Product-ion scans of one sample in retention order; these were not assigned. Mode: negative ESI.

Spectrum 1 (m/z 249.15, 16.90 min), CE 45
TOP (50-100%): 128.31, 185.31, 189.88, 186.29, 111.20, 227.56, 209.12, 172.52, 223.05, 108.25, 120.83, 163.37, 149.52.

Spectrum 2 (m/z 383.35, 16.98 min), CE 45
TOP (50-100%): 383.35. HIGH (20-50%): 146.59, 177.51. MID (5-20%): 106.55.

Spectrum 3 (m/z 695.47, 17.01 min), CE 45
TOP (50-100%): 695.47, 279.23. MID (5-20%): 169.04, 133.76, 338.67, 272.02, 384.19, 500.19, 253.28, 268.43, 625.05, 263.46, 123.49, 135.51, 664.34, 100.33.

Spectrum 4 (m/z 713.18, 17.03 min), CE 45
TOP (50-100%): 713.18. HIGH (20-50%): 143.47, 150.39, 490.84, 529.91, 215.33, 116.08, 424.32, 155.03, 330.09, 506.63, 285.44, 114.87, 315.55, 255.80.

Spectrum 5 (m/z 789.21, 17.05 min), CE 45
TOP (50-100%): 789.21. HIGH (20-50%): 421.05, 739.68, 676.63, 262.42, 508.43, 679.82, 171.98, 187.02, 254.73, 103.29, 286.19, 755.64, 411.27, 236.29.

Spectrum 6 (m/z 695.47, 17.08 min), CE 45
TOP (50-100%): 695.46, 279.23, 245.27. HIGH (20-50%): 679.01, 286.77, 209.31, 677.24, 132.43, 221.88, 108.78, 138.54, 126.34.

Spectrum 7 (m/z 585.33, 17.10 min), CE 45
TOP (50-100%): 159.09. HIGH (20-50%): 585.33, 166.31, 254.14, 325.37, 185.27, 219.70, 107.44, 160.36, 462.39, 171.07, 173.26, 272.95, 100.83, 452.18, 125.60, 524.06.

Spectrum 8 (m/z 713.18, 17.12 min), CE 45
TOP (50-100%): 713.18. HIGH (20-50%): 670.21, 669.19, 244.33, 353.69, 244.90, 458.36, 339.31, 171.03, 231.77, 172.26, 487.66, 136.91, 169.29, 186.71, 141.86, 148.15, 236.09, 164.35.

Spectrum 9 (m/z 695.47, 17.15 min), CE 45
TOP (50-100%): 695.46. HIGH (20-50%): 279.23, 316.78, 189.29, 222.14, 126.36, 113.12, 230.41, 403.08, 546.98, 124.48, 280.05, 357.98, 125.61, 143.35, 142.79, 169.16, 100.17, 117.31. MID (5-20%): 153.74.

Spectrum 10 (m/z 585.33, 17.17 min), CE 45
TOP (50-100%): 159.08, 131.24, 519.26, 427.05, 104.41, 197.43, 152.63, 173.06, 100.64, 267.65, 430.44, 199.92, 185.58, 128.75. HIGH (20-50%): 456.12, 142.21.

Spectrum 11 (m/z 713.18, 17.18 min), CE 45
TOP (50-100%): 713.18, 669.19. HIGH (20-50%): 390.93, 189.49, 420.87, 540.78, 177.06, 135.93, 410.97, 500.52, 171.89, 160.16, 355.72, 126.05, 141.56, 102.61, 585.56, 283.59, 235.64.

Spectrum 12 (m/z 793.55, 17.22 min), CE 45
TOP (50-100%): 460.24, 180.26, 286.37, 174.46, 186.06, 233.41, 187.68, 165.44, 158.04, 389.15, 129.63, 116.01, 135.26, 117.44.

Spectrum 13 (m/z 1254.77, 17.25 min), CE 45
TOP (50-100%): 698.47, 1129.37, 997.26, 101.75, 410.65, 325.45, 383.26, 247.57, 580.81, 1146.03, 268.78, 938.38, 884.67, 829.33, 494.46, 194.28, 724.14, 266.82, 564.05, 102.58, 102.62, 178.23, 156.06, 192.48, 103.90, 101.50, 113.42.

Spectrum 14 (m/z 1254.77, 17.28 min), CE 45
TOP (50-100%): 184.87, 150.51, 626.17, 121.30, 251.01, 458.36, 303.39, 959.02, 157.62, 535.30, 423.95, 597.73, 221.79, 135.06, 880.79, 194.02, 341.01, 194.18.

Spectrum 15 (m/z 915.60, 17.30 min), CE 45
TOP (50-100%): 915.60, 123.57, 261.64, 664.71, 132.96, 146.55, 103.07, 384.67, 126.49, 199.88, 110.32, 112.84, 126.36, 188.08. HIGH (20-50%): 106.01, 156.41.

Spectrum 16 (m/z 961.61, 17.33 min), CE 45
TOP (50-100%): 295.13, 450.08, 203.49, 186.64, 176.20, 129.07, 369.59, 144.25, 116.65, 538.03, 117.34, 161.10, 621.20, 199.92, 145.20, 295.60.

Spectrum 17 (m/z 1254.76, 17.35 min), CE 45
TOP (50-100%): 1129.32, 145.37, 821.29, 402.18, 380.04, 190.92, 159.59, 131.53, 105.61, 390.19, 416.03, 342.09, 162.66, 599.33, 538.46, 375.49, 477.44, 956.33, 754.45, 114.25, 680.81, 975.75, 154.53, 219.44, 117.64, 295.95, 256.75, 157.79.

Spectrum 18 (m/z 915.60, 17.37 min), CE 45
TOP (50-100%): 915.60, 783.49, 743.31, 321.62, 567.71, 288.86, 121.27, 564.73, 125.38, 377.69, 139.77, 102.29, 297.93, 183.88, 909.18.

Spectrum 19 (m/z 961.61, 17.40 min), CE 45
TOP (50-100%): 107.55, 154.97, 108.29, 156.95, 288.13, 471.33, 103.30, 253.42, 260.23, 168.93, 179.97, 571.34, 169.78, 163.29, 163.78, 337.66, 199.09, 128.50.

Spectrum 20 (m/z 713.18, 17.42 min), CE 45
TOP (50-100%): 713.18, 669.19. HIGH (20-50%): 319.73, 310.04, 150.12, 489.82, 115.49, 187.04, 616.97, 109.79, 149.35, 192.86, 257.15, 225.65, 157.31, 204.58.

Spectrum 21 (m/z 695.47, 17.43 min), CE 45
TOP (50-100%): 695.46, 279.23, 295.83, 295.18, 283.29, 247.44, 236.89, 190.60, 119.81, 448.10, 108.74, 474.37, 503.94, 331.65, 109.12, 438.10, 332.97, 108.47, 121.24, 128.47.

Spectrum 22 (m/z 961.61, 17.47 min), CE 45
TOP (50-100%): 506.77, 410.18, 664.77, 257.65, 197.10, 165.66, 166.30, 283.15, 183.27, 149.31, 687.92, 301.95, 605.84, 895.56, 165.78, 154.29, 773.59, 131.78.

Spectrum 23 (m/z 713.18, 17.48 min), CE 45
TOP (50-100%): 713.18. HIGH (20-50%): 669.19, 672.54, 540.45, 166.85, 462.45, 160.09, 116.43, 171.45, 153.42, 273.95.

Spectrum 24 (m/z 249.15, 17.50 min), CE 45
TOP (50-100%): 159.94, 118.19, 205.17.

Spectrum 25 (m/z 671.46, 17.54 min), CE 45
TOP (50-100%): 671.47. HIGH (20-50%): 155.94, 178.28, 255.23, 389.29, 240.26, 254.37, 124.45, 196.61, 220.62, 127.41, 104.78, 316.26, 342.78.

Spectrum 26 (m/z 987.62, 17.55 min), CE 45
TOP (50-100%): 647.06, 300.57, 316.55, 140.16, 242.72, 148.90, 353.72, 768.39, 166.95, 109.50.

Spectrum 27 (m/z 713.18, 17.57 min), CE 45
TOP (50-100%): 713.18. HIGH (20-50%): 101.95, 704.87, 112.08, 659.71, 241.56, 203.20, 260.06, 258.79, 173.05.

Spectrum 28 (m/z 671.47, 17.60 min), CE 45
TOP (50-100%): 671.47. HIGH (20-50%): 255.23, 279.23, 351.78. MID (5-20%): 414.71, 183.98, 143.13, 157.33, 478.45, 360.65, 629.97, 391.22, 278.80, 109.92, 586.36, 213.19, 195.08, 250.29, 105.88, 526.76, 526.79.

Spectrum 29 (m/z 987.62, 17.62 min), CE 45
TOP (50-100%): 562.48, 834.20, 149.26, 168.60, 103.24, 198.86, 108.61, 260.56, 305.49, 399.90, 103.40, 170.09, 137.24, 208.60, 252.12, 101.25, 694.59.

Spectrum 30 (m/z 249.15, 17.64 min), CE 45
TOP (50-100%): 152.23, 193.18, 183.54, 104.47, 147.88, 163.41, 234.79, 232.50, 113.79, 219.06.

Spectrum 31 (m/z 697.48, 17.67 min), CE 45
TOP (50-100%): 697.48. HIGH (20-50%): 279.23. MID (5-20%): 318.03, 281.25, 417.25, 313.21, 225.77, 222.71, 201.07, 218.68, 152.20, 501.63.

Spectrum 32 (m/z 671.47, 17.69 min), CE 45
TOP (50-100%): 671.46. HIGH (20-50%): 391.23, 113.09, 255.23, 331.99, 255.42, 244.71, 190.59, 133.12, 418.95, 398.66, 311.36, 420.90, 212.01, 151.22, 250.92, 250.79, 407.57.

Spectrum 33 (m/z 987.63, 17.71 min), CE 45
TOP (50-100%): 571.01, 224.75, 103.60, 279.12, 115.36, 114.69, 177.93, 237.31, 335.49, 119.07, 215.93, 301.89, 379.53, 439.49, 234.65, 132.92, 174.02, 487.45, 100.29, 111.78.

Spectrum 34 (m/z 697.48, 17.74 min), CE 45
TOP (50-100%): 697.48. HIGH (20-50%): 279.23, 281.25. MID (5-20%): 153.00, 293.87, 139.78, 182.51, 242.39, 119.22, 142.22, 146.67, 177.61, 259.12, 632.17, 232.63, 151.49.

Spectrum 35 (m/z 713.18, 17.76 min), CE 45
TOP (50-100%): 713.18. HIGH (20-50%): 669.20, 354.97, 415.21, 180.31, 117.54, 280.53, 198.35, 232.61, 178.70, 121.89, 121.37, 434.05, 622.29, 142.79, 201.23, 318.67, 535.67. MID (5-20%): 153.12, 379.57, 251.56, 251.57.

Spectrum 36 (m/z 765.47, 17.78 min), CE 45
TOP (50-100%): 765.48, 645.29, 445.45. HIGH (20-50%): 452.04, 749.16, 105.41, 158.19, 167.66, 224.77, 343.77, 108.02, 162.07, 169.17, 152.06, 756.34, 756.38, 237.04.

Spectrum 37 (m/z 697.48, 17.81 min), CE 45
TOP (50-100%): 697.48. HIGH (20-50%): 279.23, 281.25. MID (5-20%): 415.22, 417.24, 139.12, 390.00, 152.91, 541.31, 130.46, 384.55, 177.01, 104.82.

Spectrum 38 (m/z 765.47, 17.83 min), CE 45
TOP (50-100%): 765.47, 123.36, 238.44, 156.36. HIGH (20-50%): 465.58, 114.06, 558.21, 139.33, 100.34, 617.64.

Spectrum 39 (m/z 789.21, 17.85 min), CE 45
TOP (50-100%): 789.21. HIGH (20-50%): 740.17, 647.54, 461.67, 196.90, 595.94, 755.09, 500.18, 500.34, 192.96, 124.86, 174.23, 256.18, 193.69, 709.74, 703.01, 144.87, 219.12.

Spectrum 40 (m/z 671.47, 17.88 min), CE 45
TOP (50-100%): 671.46, 255.24. HIGH (20-50%): 176.35, 160.09, 176.82, 567.52, 117.13, 266.85, 105.81, 128.85, 153.88, 114.57, 268.59, 305.36, 112.64, 318.01, 139.15, 323.87, 260.37, 232.89.

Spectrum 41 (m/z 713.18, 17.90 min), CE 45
TOP (50-100%): 713.18, 669.18. HIGH (20-50%): 153.58, 712.96, 336.45, 334.85, 146.35, 514.08, 140.03, 190.18, 385.34, 676.03, 253.32, 325.03, 667.63, 272.61, 251.17.

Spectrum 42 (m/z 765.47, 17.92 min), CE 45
TOP (50-100%): 126.83, 177.39, 152.43, 608.72, 320.76, 227.24, 148.72.

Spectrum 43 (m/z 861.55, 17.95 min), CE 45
TOP (50-100%): 861.55. HIGH (20-50%): 464.71, 326.91, 187.15, 466.21, 417.90, 350.34, 126.93, 164.76, 233.64, 104.37, 520.14, 249.93, 760.48, 235.70, 145.72, 269.98, 226.64, 111.12.

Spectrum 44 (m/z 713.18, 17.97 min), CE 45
TOP (50-100%): 713.18. HIGH (20-50%): 693.99, 200.56, 108.06, 544.78, 102.88, 188.60, 116.48, 157.09, 107.27.

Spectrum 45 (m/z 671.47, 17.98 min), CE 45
TOP (50-100%): 671.46, 609.98, 541.28, 163.36. HIGH (20-50%): 266.55, 134.03, 314.61, 172.45, 148.63, 235.37, 634.28, 238.57, 212.57.

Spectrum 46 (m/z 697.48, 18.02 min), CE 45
TOP (50-100%): 697.48. HIGH (20-50%): 279.23, 281.24. MID (5-20%): 417.24, 194.79, 104.59, 175.90, 483.19, 393.84, 139.02, 202.66, 120.00, 113.27, 197.33, 176.19, 132.63, 665.07, 223.67.

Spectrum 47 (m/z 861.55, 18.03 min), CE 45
TOP (50-100%): 861.55. HIGH (20-50%): 422.46, 135.20, 352.36, 197.47, 146.82, 256.26, 121.53, 123.45, 572.96, 220.34, 105.49, 179.49, 111.75, 392.46, 248.81, 703.46, 718.10.

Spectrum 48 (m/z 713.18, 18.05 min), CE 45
TOP (50-100%): 713.18. HIGH (20-50%): 669.19, 114.16, 142.06, 212.70, 374.21, 268.71, 221.56, 145.73.

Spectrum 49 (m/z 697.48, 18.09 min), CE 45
TOP (50-100%): 697.48, 279.23. HIGH (20-50%): 281.25, 131.95, 140.89, 146.00, 255.78, 270.75. MID (5-20%): 159.69, 216.82, 106.91, 136.98, 427.16.

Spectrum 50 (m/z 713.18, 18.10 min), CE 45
TOP (50-100%): 713.18. HIGH (20-50%): 457.82, 260.51, 256.87, 238.84, 622.04, 669.17, 236.72, 424.90, 135.76, 134.51, 233.74, 237.82, 223.22.

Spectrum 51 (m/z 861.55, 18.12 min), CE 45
TOP (50-100%): 502.59, 858.17, 243.90, 233.68, 554.94, 102.12, 469.57, 563.05, 320.11, 346.03, 555.33, 741.68, 181.92, 101.85, 165.27, 367.44, 419.01, 750.14, 184.30, 238.27, 111.47.

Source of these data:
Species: Hevea confusa
Acquired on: Thermo LTQ XL
Method: negative mode, reversed phase C18
Material: latex
Sample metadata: sample source: Latex; chromatography: Reversed phase; CERI L-column3 C18 Metal-Free column (100 x 2mm, 2µm); species: H. confusa
Study: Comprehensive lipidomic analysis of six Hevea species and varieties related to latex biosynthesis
